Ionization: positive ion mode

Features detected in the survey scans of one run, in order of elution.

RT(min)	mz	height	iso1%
14.96	548.522	2.2e1	-
14.96	338.351	1.4e1	-
14.96	521.495	1.1e1	-
14.96	291.616	5.1e0	-
14.97	609.615	1.2e1	-
14.97	641.126	1.0e1	-
14.98	541.205	4.3e1	-
14.98	506.274	2.0e1	-
14.98	563.537	1.7e1	-
14.98	658.650	1.5e1	-
14.98	586.527	1.4e1	-
14.98	167.988	1.2e1	-
14.98	105.957	1.0e1	-
14.98	100.012	4.9e1	-
14.98	566.558	3.0e1	-
14.98	270.097	2.8e1	-
14.98	141.957	2.8e1	-
14.98	636.644	2.3e1	-
14.98	560.521	2.0e1	-
14.98	507.474	1.8e1	-
14.98	509.485	1.6e1	-
14.98	483.268	1.5e1	-
14.98	573.517	9.1e0	-
14.98	125.972	8.6e0	-
14.98	502.441	5.1e0	-
14.99	284.916	3.9e1	-
14.99	311.267	3.2e1	-
14.99	507.277	3.0e1	-
14.99	496.488	2.9e1	-
14.99	593.572	1.7e1	-
14.99	484.483	1.0e1	-
14.99	656.626	9.2e0	-
15.00	624.639	1.9e1	-
15.00	610.630	1.8e1	-
15.00	535.521	1.1e1	-
15.00	337.165	8.1e0	-
15.01	448.252	2.7e1	-
15.01	616.586	1.9e1	-
15.01	290.610	8.6e0	-
15.01	543.473	8.1e0	-
